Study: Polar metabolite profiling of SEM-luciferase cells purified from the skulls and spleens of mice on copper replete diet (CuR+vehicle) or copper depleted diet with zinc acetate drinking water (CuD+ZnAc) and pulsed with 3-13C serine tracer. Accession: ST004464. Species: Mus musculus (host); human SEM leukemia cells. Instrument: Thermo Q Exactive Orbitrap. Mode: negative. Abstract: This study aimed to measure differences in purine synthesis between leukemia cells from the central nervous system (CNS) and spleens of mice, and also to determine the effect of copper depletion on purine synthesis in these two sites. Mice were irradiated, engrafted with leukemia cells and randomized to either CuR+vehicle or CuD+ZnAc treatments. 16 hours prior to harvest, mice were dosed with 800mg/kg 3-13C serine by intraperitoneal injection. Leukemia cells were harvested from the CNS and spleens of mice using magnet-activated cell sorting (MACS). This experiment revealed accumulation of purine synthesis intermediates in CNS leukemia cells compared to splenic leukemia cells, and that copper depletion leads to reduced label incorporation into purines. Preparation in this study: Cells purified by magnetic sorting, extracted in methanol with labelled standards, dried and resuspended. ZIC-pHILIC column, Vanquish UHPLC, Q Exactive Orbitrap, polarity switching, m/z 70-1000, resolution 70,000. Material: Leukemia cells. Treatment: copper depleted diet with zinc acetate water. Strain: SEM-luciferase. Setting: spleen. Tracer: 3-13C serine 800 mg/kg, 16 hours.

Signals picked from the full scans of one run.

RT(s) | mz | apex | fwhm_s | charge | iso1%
103 | 285.087 | 6.0e5 | 9 | - | -
103 | 534.303 | 4.6e5 | 9 | - | -
103 | 626.274 | 4.4e5 | 9 | - | -
103 | 282.281 | 3.8e5 | 8 | - | -
103 | 434.310 | 3.6e5 | 7 | - | -
103 | 337.206 | 3.6e5 | 9 | - | -
103 | 772.529 | 3.1e5 | 7 | - | -
103 | 332.175 | 2.9e5 | 14 | - | -
103 | 243.180 | 2.6e5 | 57 | - | -
103 | 337.185 | 2.4e5 | 21 | - | -
103 | 817.508 | 2.4e5 | 9 | - | -
103 | 716.528 | 2.2e5 | 8 | - | -
103 | 864.575 | 2.0e5 | 6 | - | -
104 | 353.201 | 1.1e6 | 11 | - | -
104 | 397.228 | 9.4e5 | 13 | - | -
104 | 284.260 | 7.9e5 | 20 | - | -
104 | 329.250 | 5.8e5 | 13 | - | -
104 | 307.082 | 5.5e5 | 16 | 2 | 46
105 | 331.265 | 2.0e6 | 15 | 1 | 28
105 | 303.234 | 1.5e6 | 16 | 1 | 26
105 | 327.234 | 9.2e5 | 9 | 1 | 26
105 | 790.551 | 8.0e5 | 30 | - | -
105 | 268.984 | 7.8e5 | 9 | - | -
105 | 794.560 | 7.3e5 | 34 | 1 | 67
105 | 867.565 | 6.8e5 | 21 | - | -
105 | 309.281 | 5.6e5 | 16 | - | -
105 | 307.265 | 4.9e5 | 9 | - | -
105 | 299.260 | 4.4e5 | 26 | - | -
105 | 892.575 | 4.0e5 | 22 | - | -
105 | 714.512 | 2.4e5 | 6 | - | -
107 | 106.041 | 2.8e6 | 5 | - | -
107 | 248.080 | 2.2e6 | 16 | - | -
107 | 870.593 | 1.9e6 | 36 | 1 | 44
107 | 846.594 | 1.8e6 | 63 | - | -
107 | 722.518 | 1.1e6 | 36 | - | -
107 | 819.564 | 1.1e6 | 28 | - | -
107 | 269.249 | 1.1e6 | 15 | - | -
107 | 369.981 | 9.0e5 | 8 | - | -
107 | 369.197 | 6.9e5 | 18 | - | -
107 | 145.052 | 6.5e5 | 8 | - | -
107 | 762.513 | 6.4e5 | 15 | 1 | 40
107 | 441.254 | 6.3e5 | 9 | - | -
107 | 765.534 | 6.2e5 | 10 | - | -
107 | 241.073 | 6.1e5 | 20 | - | -
107 | 388.062 | 5.8e5 | 16 | - | -
107 | 804.581 | 5.2e5 | 22 | - | -
107 | 311.297 | 5.1e5 | 13 | - | -
107 | 94.114 | 4.9e5 | 17 | - | -
107 | 367.266 | 4.4e5 | 7 | - | -
107 | 341.062 | 4.3e5 | 15 | - | -
107 | 405.264 | 4.0e5 | 10 | - | -
107 | 154.996 | 3.8e5 | 8 | - | -
107 | 279.128 | 3.7e5 | 7 | - | -
107 | 294.983 | 3.7e5 | 5 | - | -
107 | 318.981 | 3.6e5 | 7 | - | -
107 | 312.974 | 3.3e5 | 8 | - | -
107 | 761.522 | 2.9e5 | 16 | - | -
107 | 309.985 | 2.5e5 | 15 | - | -
108 | 265.029 | 3.4e6 | 22 | 1 | 18
108 | 279.234 | 2.9e6 | 14 | - | -
108 | 275.980 | 2.1e6 | 20 | - | -
108 | 276.988 | 1.8e6 | 22 | - | -
108 | 868.577 | 1.2e6 | 34 | 1 | 60
108 | 260.993 | 1.1e6 | 22 | - | -
108 | 279.161 | 9.7e5 | 22 | - | -
108 | 447.135 | 9.7e5 | 18 | - | -
108 | 297.244 | 7.8e5 | 24 | - | -
108 | 410.979 | 7.7e5 | 16 | - | -
108 | 615.174 | 7.0e5 | 13 | - | -
108 | 337.014 | 6.1e5 | 22 | - | -
108 | 456.965 | 5.5e5 | 10 | - | -
108 | 285.208 | 5.4e5 | 23 | - | -
108 | 328.287 | 4.6e5 | 22 | - | -
108 | 554.134 | 4.0e5 | 13 | - | -
108 | 724.490 | 3.8e5 | 9 | - | -
108 | 485.280 | 3.4e5 | 10 | - | -
108 | 321.210 | 3.2e5 | 17 | - | -
108 | 645.171 | 2.8e5 | 17 | - | -
108 | 239.141 | 2.0e5 | 22 | - | -
109 | 251.096 | 2.2e6 | 13 | - | -
109 | 391.025 | 1.8e6 | 22 | 1 | 22
109 | 224.003 | 1.2e6 | 20 | - | -
109 | 282.253 | 1.1e6 | 15 | - | -
109 | 281.144 | 1.1e6 | 8 | - | -
109 | 239.130 | 1.1e6 | 21 | - | -
109 | 350.017 | 9.6e5 | 23 | - | -
109 | 305.250 | 7.9e5 | 17 | - | -
109 | 241.182 | 7.9e5 | 17 | - | -
109 | 312.292 | 7.5e5 | 18 | - | -
109 | 253.218 | 7.3e5 | 10 | - | -
109 | 363.979 | 6.3e5 | 9 | - | -
109 | 799.257 | 6.3e5 | 11 | - | -
109 | 325.169 | 6.3e5 | 20 | - | -
109 | 105.751 | 6.3e5 | 20 | - | -
109 | 94.754 | 5.3e5 | 20 | - | -
109 | 193.160 | 5.2e5 | 8 | - | -
109 | 507.983 | 5.1e5 | 17 | - | -
109 | 179.018 | 4.7e5 | 17 | - | -
109 | 182.029 | 3.8e5 | 17 | - | -
109 | 255.197 | 3.7e5 | 24 | - | -
109 | 270.135 | 3.6e5 | 14 | - | -
109 | 299.150 | 2.9e5 | 20 | - | -
109 | 225.011 | 2.7e5 | 18 | - | -
109 | 896.607 | 2.5e5 | 10 | - | -
110 | 842.563 | 3.1e6 | 28 | 1 | 48
110 | 820.576 | 2.6e6 | 71 | 1 | 54
110 | 844.577 | 2.0e6 | 52 | 1 | 47
110 | 269.213 | 1.2e6 | 34 | - | -
110 | 241.218 | 8.0e5 | 25 | - | -
110 | 168.967 | 5.8e5 | 24 | - | -
110 | 209.155 | 5.1e5 | 26 | - | -
110 | 314.952 | 4.8e5 | 23 | - | -
110 | 334.002 | 4.6e5 | 29 | - | -
110 | 295.156 | 4.3e5 | 29 | - | -
110 | 351.005 | 3.9e5 | 20 | - | -
110 | 195.140 | 3.8e5 | 29 | - | -
110 | 214.001 | 2.8e5 | 21 | - | -
110 | 752.559 | 2.7e5 | 16 | - | -
110 | 965.522 | 2.7e5 | 20 | - | -
110 | 287.224 | 2.1e5 | 5 | - | -
110 | 267.144 | 2.0e5 | 9 | - | -
111 | 818.561 | 2.3e6 | 25 | - | -
111 | 763.568 | 1.5e6 | 16 | - | -
111 | 423.022 | 1.5e6 | 22 | - | -
111 | 350.308 | 7.2e5 | 21 | - | -
111 | 426.989 | 6.6e5 | 17 | - | -
111 | 227.166 | 6.3e5 | 24 | - | -
111 | 280.237 | 6.3e5 | 17 | - | -
111 | 792.548 | 6.2e5 | 38 | 1 | 47
111 | 154.997 | 5.6e5 | 9 | - | -
111 | 743.547 | 5.4e5 | 29 | - | -
111 | 227.017 | 4.5e5 | 14 | - | -
111 | 394.272 | 4.3e5 | 14 | - | -
111 | 894.591 | 4.2e5 | 34 | - | -
111 | 353.976 | 3.7e5 | 15 | - | -
111 | 379.202 | 3.1e5 | 11 | - | -
111 | 311.224 | 3.1e5 | 11 | - | -
111 | 423.228 | 3.0e5 | 22 | - | -
111 | 265.182 | 2.3e5 | 6 | - | -
112 | 155.993 | 3.1e6 | 30 | - | -
112 | 482.256 | 3.0e6 | 25 | 2 | 55
112 | 422.968 | 2.6e6 | 21 | - | -
112 | 408.982 | 2.6e6 | 21 | - | -
112 | 485.993 | 2.6e6 | 23 | 1 | 17
112 | 798.255 | 1.3e6 | 15 | - | -
112 | 269.140 | 1.1e6 | 20 | - | -
112 | 423.036 | 9.7e5 | 20 | - | -
112 | 368.072 | 9.7e5 | 14 | - | -
112 | 226.007 | 9.4e5 | 24 | - | -
112 | 277.182 | 8.9e5 | 28 | - | -
112 | 352.323 | 8.2e5 | 24 | - | -
112 | 382.999 | 6.4e5 | 18 | - | -
112 | 470.256 | 6.4e5 | 21 | - | -
112 | 481.248 | 6.1e5 | 15 | - | -
112 | 248.582 | 6.0e5 | 21 | - | -
112 | 740.527 | 6.0e5 | 48 | - | -
112 | 290.991 | 5.7e5 | 18 | - | -
112 | 277.145 | 5.3e5 | 23 | - | -
112 | 234.065 | 5.3e5 | 17 | - | -
112 | 257.990 | 5.1e5 | 22 | - | -
112 | 295.183 | 5.0e5 | 10 | - | -
112 | 283.192 | 4.9e5 | 22 | - | -
112 | 305.019 | 4.6e5 | 20 | - | -
112 | 135.987 | 4.5e5 | 16 | - | -
112 | 776.560 | 4.1e5 | 6 | - | -
112 | 574.133 | 4.1e5 | 15 | - | -
112 | 313.176 | 3.8e5 | 52 | - | -
112 | 868.988 | 3.4e5 | 8 | - | -
112 | 726.548 | 2.6e5 | 10 | - | -
112 | 469.246 | 2.5e5 | 8 | - | -
113 | 378.983 | 2.0e6 | 21 | - | -
113 | 180.013 | 1.7e6 | 21 | - | -
113 | 416.948 | 1.2e6 | 22 | - | -
113 | 866.562 | 1.1e6 | 52 | - | -
113 | 847.597 | 9.0e5 | 36 | - | -
113 | 456.941 | 8.0e5 | 28 | - | -
113 | 473.284 | 7.6e5 | 38 | - | -
113 | 395.166 | 6.8e5 | 22 | - | -
113 | 271.228 | 6.5e5 | 29 | - | -
113 | 392.762 | 6.1e5 | 20 | - | -
113 | 253.145 | 5.8e5 | 23 | - | -
113 | 243.197 | 5.2e5 | 20 | - | -
113 | 422.762 | 4.4e5 | 21 | - | -
113 | 570.129 | 4.2e5 | 17 | - | -
113 | 327.191 | 4.1e5 | 122 | - | -
113 | 319.229 | 3.7e5 | 22 | - | -
113 | 167.018 | 3.6e5 | 17 | - | -
113 | 91.717 | 3.2e5 | 21 | - | -
113 | 94.113 | 3.0e5 | 17 | - | -
113 | 890.561 | 3.0e5 | 32 | - | -
113 | 673.486 | 2.8e5 | 7 | - | -
113 | 281.177 | 2.8e5 | 8 | - | -
113 | 749.194 | 2.8e5 | 14 | - | -
113 | 805.585 | 2.4e5 | 11 | - | -
115 | 506.980 | 2.1e6 | 22 | - | -
115 | 308.982 | 1.8e6 | 21 | - | -
115 | 750.551 | 1.7e6 | 56 | 1 | 65
115 | 456.975 | 1.4e6 | 13 | - | -
115 | 349.978 | 1.2e6 | 11 | - | -
115 | 212.003 | 1.0e6 | 21 | - | -
